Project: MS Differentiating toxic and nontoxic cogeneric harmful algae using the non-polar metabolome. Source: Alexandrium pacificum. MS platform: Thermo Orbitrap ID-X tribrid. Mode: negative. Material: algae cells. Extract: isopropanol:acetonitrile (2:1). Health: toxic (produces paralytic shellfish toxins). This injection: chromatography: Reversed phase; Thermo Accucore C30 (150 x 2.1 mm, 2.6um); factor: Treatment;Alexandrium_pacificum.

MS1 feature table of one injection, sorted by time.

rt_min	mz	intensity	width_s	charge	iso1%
1.76	421.220	1.8e5	6	-	-
1.76	627.299	1.6e5	3	-	-
1.76	393.228	1.3e5	7	-	-
1.77	455.014	1.1e5	37	-	-
1.78	712.947	6.3e5	9	1	18
1.78	250.145	3.3e5	6	-	-
1.78	308.998	1.1e5	29	-	-
1.78	212.911	1.0e5	5	-	-
1.79	369.301	3.9e5	8	-	-
1.79	385.296	1.6e5	14	1	29
1.79	447.221	1.4e5	8	-	-
1.79	538.316	1.3e5	6	-	-
1.80	691.349	3.0e5	10	1	33
1.80	311.259	1.2e5	6	-	-
1.81	481.258	4.7e5	7	1	26
1.81	170.833	3.7e5	3	-	-
1.81	623.272	2.2e5	6	1	49
1.81	168.836	2.1e5	3	-	-
1.81	200.859	2.1e5	3	-	-
1.81	299.099	1.9e5	14	-	-
1.81	499.269	1.7e5	4	-	-
1.81	387.026	1.2e5	14	-	-
1.81	523.350	1.1e5	6	-	-
1.81	611.356	1.1e5	4	-	-
1.82	495.274	3.3e5	7	1	27
1.82	172.830	1.9e5	4	-	-
1.82	449.236	1.4e5	6	-	-
1.83	608.380	5.4e5	6	1	44
1.83	383.259	2.4e5	4	1	24
1.83	571.288	1.7e5	6	-	-
1.83	450.287	1.4e5	4	-	-
1.83	379.285	1.1e5	5	-	-
1.84	367.285	4.8e5	7	1	25
1.84	426.286	1.7e5	4	-	-
1.84	391.001	1.2e5	20	-	-
1.84	616.333	1.0e5	3	-	-
1.85	341.269	1.6e5	10	-	-
1.85	506.162	1.5e5	6	-	-
1.86	423.236	2.7e5	6	1	32
1.86	706.474	1.6e5	5	-	-
1.86	399.312	1.1e5	8	-	-
1.86	707.470	6.0e5	4	1	50
1.86	861.434	3.9e5	6	-	-
1.86	1044.652	3.7e5	3	1	71
1.86	313.239	2.3e5	6	-	-
1.86	784.994	2.1e5	3	-	-
1.86	353.212	1.9e5	6	-	-
1.86	376.270	1.7e5	6	-	-
1.86	449.164	1.5e5	4	-	-
1.86	687.184	1.4e5	6	-	-
1.86	395.244	1.3e5	6	-	-
1.87	458.236	1.3e5	6	-	-
1.87	437.328	1.2e5	7	-	-
1.87	1053.742	1.2e5	3	1	81
1.88	340.203	5.3e5	3	-	-
1.88	519.274	1.8e5	6	-	-
1.88	701.210	1.8e5	6	1	49
1.88	341.175	1.4e5	5	-	-
1.89	204.989	1.4e5	3	-	-
1.89	475.347	1.4e5	3	-	-
1.89	862.437	1.3e5	7	-	-
1.89	487.020	1.3e5	14	-	-
1.90	377.200	3.5e5	5	-	-
1.90	395.153	1.9e5	6	-	-
1.90	522.285	1.2e5	7	-	-
1.90	874.605	1.1e5	4	1	54
1.90	599.299	1.1e5	6	-	-
1.90	1174.547	1.0e5	6	1	85
1.91	823.543	4.1e5	6	1	49
1.91	677.315	1.7e5	3	-	-
1.91	300.992	1.0e5	12	-	-
1.92	869.548	4.6e5	7	1	53
1.92	353.269	2.3e5	11	1	24
1.92	723.305	1.4e5	5	-	-
1.92	397.238	1.1e5	5	-	-
1.93	337.205	4.8e5	5	1	19
1.93	307.195	3.2e5	6	-	-
1.93	159.975	2.2e5	12	-	-
1.93	264.161	1.7e5	6	-	-
1.93	464.279	1.2e5	6	-	-
1.94	821.436	6.2e5	7	1	40
1.94	711.399	5.8e5	4	1	33
1.94	581.300	3.3e5	6	1	40
1.94	580.362	1.5e5	3	-	-
1.94	897.372	1.4e5	2	-	-
1.95	373.111	2.9e5	3	-	-
1.95	383.223	2.9e5	6	1	32
1.95	381.301	2.5e5	7	1	19
1.95	672.185	2.0e5	6	1	34
1.95	299.099	1.7e5	3	-	-
1.95	402.114	1.5e5	3	-	-
1.95	763.948	1.3e5	7	-	-
1.95	276.992	1.1e5	47	-	-
1.95	789.331	1.1e5	3	-	-
1.96	1158.551	3.9e5	7	1	99
1.96	411.312	2.0e5	22	-	-
1.96	1025.710	1.3e5	3	1	63
1.97	475.347	5.4e5	2	-	-
1.97	544.290	3.6e5	5	1	33
1.97	402.286	1.4e5	3	-	-
1.98	603.355	2.9e5	8	-	-
1.98	828.567	1.8e5	4	1	65
1.98	561.327	1.5e5	5	-	-
1.98	762.552	1.4e5	3	-	-
1.98	999.659	1.4e5	6	-	-
1.98	648.343	1.4e5	8	-	-
1.99	699.381	3.4e5	6	1	34
1.99	451.343	2.4e5	8	1	25
1.99	716.393	2.2e5	8	2	78
1.99	466.274	1.2e5	4	-	-
2.00	369.243	5.4e5	4	1	25
2.00	430.297	4.5e5	5	1	40
2.00	495.334	2.8e5	4	-	-
2.00	759.501	2.2e5	4	1	48
2.00	1013.703	1.7e5	4	1	65
2.00	523.348	1.7e5	6	1	47
2.00	961.579	1.4e5	4	-	-
2.00	484.373	1.2e5	17	-	-
2.00	368.999	1.1e5	3	-	-
2.01	1654.089	4.3e5	4	1	100
2.01	998.656	2.1e5	4	-	-
2.01	255.233	1.9e5	3	-	-
2.01	530.868	1.5e5	5	-	-
2.01	537.899	1.4e5	4	-	-
2.01	507.370	1.4e5	8	-	-
2.02	429.286	4.7e5	6	1	35
2.02	1091.720	2.6e5	7	1	63
2.02	421.260	1.5e5	6	-	-
2.02	581.406	1.2e5	7	-	-
2.03	735.501	3.2e5	4	1	58
2.03	629.348	1.6e5	8	1	51
2.03	173.435	1.6e5	3	-	-
2.03	720.400	1.3e5	4	-	-
2.04	512.301	6.0e5	4	1	28
2.04	510.285	4.9e5	4	1	23
2.04	994.669	4.2e5	3	1	61
2.04	483.370	2.8e5	15	-	-
2.04	705.241	2.5e5	4	1	30
2.04	333.220	2.5e5	5	-	-
2.04	1083.753	2.2e5	4	1	53
2.04	451.251	1.7e5	2	-	-
2.04	381.231	1.6e5	5	-	-
2.04	450.359	1.2e5	4	-	-
2.04	734.505	1.1e5	2	-	-
2.05	689.247	3.7e5	4	1	34
2.05	709.384	2.6e5	9	1	47
2.05	425.252	2.1e5	4	1	37
2.05	552.332	1.6e5	3	-	-
2.05	664.322	1.3e5	6	-	-
2.05	835.477	1.1e5	3	-	-
2.06	339.290	7.1e5	4	1	20
2.06	452.279	5.9e5	4	1	23
2.06	439.343	3.4e5	14	-	-
2.06	386.197	2.7e5	4	-	-
2.06	580.339	2.6e5	3	-	-
2.06	382.296	2.2e5	4	-	-
2.06	710.505	2.1e5	3	-	-
2.06	413.327	1.9e5	8	-	-
2.06	469.354	1.8e5	9	1	48
2.06	467.339	1.5e5	12	-	-
2.06	397.259	1.3e5	4	-	-
2.06	511.365	1.0e5	12	-	-
2.07	496.290	3.8e5	3	-	-
2.07	407.317	1.4e5	7	1	40
2.07	615.332	1.4e5	4	-	-
2.07	460.252	1.3e5	3	-	-
2.07	495.370	1.2e5	18	-	-
2.07	213.015	1.1e5	18	-	-
2.07	241.011	1.1e5	7	-	-
2.08	683.199	7.1e5	4	1	41
2.08	789.331	6.3e5	4	1	48
2.08	418.273	4.9e5	4	-	-
2.08	542.280	4.6e5	3	-	-
2.08	425.258	2.5e5	4	-	-
2.08	725.396	2.2e5	4	1	47
2.08	275.202	1.8e5	4	-	-
2.08	420.270	1.7e5	4	-	-
2.09	661.485	3.9e5	3	1	44
2.09	536.300	3.9e5	4	1	23
2.09	665.325	3.0e5	4	1	38
2.09	469.285	2.5e5	3	-	-
2.09	865.462	1.5e5	4	-	-
2.09	877.499	1.4e5	7	1	62
2.09	451.180	1.2e5	3	-	-
2.10	375.127	5.0e5	3	-	-
2.10	562.359	2.5e5	4	1	37
2.10	761.461	2.2e5	6	1	48
2.10	790.511	2.2e5	4	1	61
2.10	419.295	1.7e5	4	-	-
2.10	410.236	1.6e5	3	-	-
2.10	676.415	1.4e5	6	2	108
2.10	401.254	1.3e5	6	-	-
2.10	699.194	5.8e5	6	1	42
2.10	987.515	3.4e5	4	1	64
2.10	610.473	2.7e5	3	-	-
2.10	375.236	2.5e5	4	-	-
2.10	200.859	2.2e5	12	-	-
2.10	401.235	1.9e5	4	-	-
2.10	756.490	1.8e5	3	-	-
2.10	160.974	1.8e5	7	-	-
